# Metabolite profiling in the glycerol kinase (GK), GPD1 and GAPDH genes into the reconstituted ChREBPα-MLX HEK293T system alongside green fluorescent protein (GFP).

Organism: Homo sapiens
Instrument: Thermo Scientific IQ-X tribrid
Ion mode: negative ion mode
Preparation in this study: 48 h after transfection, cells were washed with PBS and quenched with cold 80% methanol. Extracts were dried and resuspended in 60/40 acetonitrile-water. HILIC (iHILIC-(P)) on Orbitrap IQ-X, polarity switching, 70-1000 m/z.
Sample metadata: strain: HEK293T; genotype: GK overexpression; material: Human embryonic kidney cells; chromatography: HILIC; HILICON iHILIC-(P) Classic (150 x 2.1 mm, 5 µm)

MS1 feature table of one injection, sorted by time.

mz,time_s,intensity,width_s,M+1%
282.993,281,1.3e5,9,7
173.057,281,9.0e4,8,7
441.166,281,8.0e4,9,17
185.022,281,1.9e4,8,-
157.025,283,1.5e5,9,-
310.096,283,2.8e4,9,-
176.072,283,2.3e4,9,-
113.036,284,6.8e4,9,-
246.044,284,1.3e4,8,-
155.046,286,2.4e4,12,-
112.052,289,1.7e5,71,-
121.029,289,4.9e4,105,8
514.672,289,2.8e4,11,50
76.970,290,1.2e5,17,-
116.960,290,4.6e4,32,-
146.039,290,3.6e4,15,-
189.077,290,3.4e4,14,-
237.080,290,2.3e4,29,-
89.021,292,3.1e4,15,-
254.698,292,2.0e4,15,-
501.665,293,3.1e4,11,50
187.042,295,9.7e4,6,8
146.049,295,8.9e4,11,-
140.996,295,4.7e4,44,-
165.019,295,3.4e4,80,-
170.997,295,2.6e4,21,-
186.045,295,2.3e4,6,-
259.073,295,2.1e4,24,17
275.047,296,3.4e4,26,-
411.056,296,1.4e4,27,-
171.066,298,4.2e4,18,11
187.117,298,1.7e4,14,-
152.996,299,1.2e5,14,3
487.649,299,3.6e4,9,45
389.125,301,1.6e5,9,14
158.082,301,1.3e5,9,7
101.024,301,9.7e4,9,5
114.056,301,6.6e4,6,-
146.041,301,4.6e4,14,-
71.014,301,2.8e4,9,-
72.045,302,4.0e4,30,-
225.024,302,2.9e4,7,-
152.023,302,2.3e4,11,-
276.089,302,1.6e4,9,-
108.020,302,1.5e4,12,-
130.092,304,1.8e5,12,17
267.073,304,5.7e4,9,12
298.079,304,4.0e4,14,13
311.024,304,3.7e4,17,10
269.054,304,1.8e4,9,-
146.049,305,8.8e4,17,-
178.072,305,4.7e4,9,-
151.030,305,1.4e4,12,-
152.048,307,3.1e4,8,-
197.808,307,3.0e4,21,-
195.811,307,2.2e4,20,-
301.085,307,2.0e4,11,-
146.057,307,1.3e4,17,-
146.052,309,6.3e4,15,5
146.051,310,8.6e4,24,4
147.043,310,1.7e4,27,-
146.054,312,2.5e4,15,13
134.074,313,4.0e4,8,-
217.087,313,4.0e4,9,-
217.092,313,2.0e4,8,-
273.145,313,1.5e4,8,-
406.183,313,1.4e4,15,-
217.071,313,1.3e4,8,-
184.098,315,1.4e5,8,9
233.078,315,1.2e5,18,7
196.073,315,9.6e4,9,8
224.023,315,3.0e4,14,-
295.050,315,2.6e4,20,-
146.038,315,1.8e4,12,-
158.082,316,6.8e4,11,9
169.834,316,5.7e4,11,-
256.094,316,4.9e4,14,9
167.836,316,4.4e4,11,-
171.831,316,2.5e4,11,-
343.097,316,2.3e4,11,-
121.041,316,1.8e4,52,-
95.061,316,1.4e4,12,-
266.089,318,4.8e4,9,-
302.066,318,4.4e4,8,-
685.200,318,2.3e4,9,43
199.038,319,2.1e4,11,-
274.104,321,3.7e4,18,-
292.104,321,1.9e4,20,-
215.033,322,1.5e5,24,8
321.109,322,6.2e4,9,-
293.114,322,5.4e4,9,16
275.104,322,3.8e4,9,15
270.898,322,1.9e4,14,-
230.007,322,1.8e4,20,-
361.007,322,1.6e4,11,-
244.094,322,1.5e4,15,-
252.000,322,1.4e4,14,-
206.049,322,1.4e4,15,-
265.148,324,9.1e4,29,14
228.010,324,4.7e4,21,-
195.044,324,3.4e4,17,-
148.047,324,2.3e4,9,-
327.102,324,1.7e4,9,-
192.038,324,1.6e4,18,-
307.130,324,1.4e4,8,-
184.020,325,5.3e4,15,-
241.119,325,4.8e4,18,15
159.077,325,4.8e4,12,-
170.997,325,4.2e4,27,-
194.906,325,3.4e4,27,-
201.053,325,3.2e4,8,-
364.151,325,2.4e4,8,-
417.180,325,2.3e4,23,-
186.017,325,1.8e4,15,-
242.103,325,1.5e4,29,-
229.048,327,1.8e5,17,7
120.012,327,4.7e4,27,-
287.125,327,3.9e4,11,-
100.040,327,3.9e4,21,-
738.341,327,3.0e4,14,32
286.069,327,2.9e4,11,-
215.056,327,2.4e4,39,-
327.181,327,2.2e4,33,-
221.060,327,2.2e4,11,-
416.149,327,1.9e4,12,-
87.045,327,1.7e4,14,-
375.023,327,1.7e4,15,-
424.139,327,1.5e4,12,-
169.062,328,1.4e5,11,7
145.062,328,1.0e5,15,-
127.051,328,8.1e4,15,-
125.072,328,5.0e4,11,-
163.018,328,4.2e4,26,-
258.075,328,3.2e4,9,-
143.082,328,2.6e4,11,-
170.046,328,2.5e4,11,-
188.070,328,1.9e4,11,-
229.072,328,1.6e4,27,-
221.033,330,3.2e4,11,-
237.055,330,1.9e4,9,-
297.046,330,1.8e4,17,-
168.836,330,1.5e4,27,-
238.108,330,1.5e4,21,-
172.830,330,1.4e4,24,-
322.077,330,1.4e4,18,-
215.104,331,8.0e4,17,10
175.054,331,2.0e4,14,-
245.103,331,1.8e4,14,-
246.109,333,1.2e5,9,10
185.093,333,1.1e5,15,-
309.113,333,4.4e4,9,-
260.096,333,3.4e4,9,-
392.167,333,2.4e4,21,-
376.118,333,2.3e4,8,-
253.094,333,1.3e4,6,-
237.124,334,1.3e5,24,13
184.098,334,1.2e5,8,10
219.099,334,8.2e4,12,-
190.072,334,7.4e4,17,-
128.038,334,4.6e4,7,-
135.895,334,4.2e4,21,-
246.044,334,3.6e4,20,-
160.061,334,3.4e4,18,-
236.060,334,3.3e4,15,-
160.842,334,2.9e4,26,-
128.041,334,2.7e4,17,-
402.134,334,2.5e4,12,-
293.176,334,2.3e4,18,-
110.025,334,1.5e4,10,-
130.039,334,1.5e4,9,-
153.031,336,2.2e5,9,8
87.009,336,1.9e5,9,-
74.025,336,1.9e5,7,-
190.054,336,1.5e5,9,9
312.908,336,1.5e5,15,24
209.934,336,1.4e5,18,10
232.925,336,1.3e5,33,-
239.059,336,1.3e5,9,10
330.919,336,1.3e5,17,23
246.057,336,1.2e5,44,8
190.018,336,1.0e5,10,-
189.088,336,1.0e5,9,-
116.018,336,9.5e4,9,-
180.033,336,9.5e4,18,-
277.015,336,8.3e4,9,11
288.909,336,8.0e4,35,-
212.069,336,7.9e4,37,-
126.905,336,7.0e4,23,-
147.030,336,6.9e4,18,-
330.167,336,6.8e4,10,-
88.040,336,6.7e4,9,-
135.945,336,6.2e4,23,-
276.932,336,6.0e4,14,-
336.899,336,5.7e4,14,18
306.076,336,5.7e4,29,-
262.061,336,5.4e4,24,-
258.921,336,5.3e4,15,-
304.115,336,5.2e4,13,-
75.009,336,5.1e4,7,-
114.902,336,4.5e4,9,-
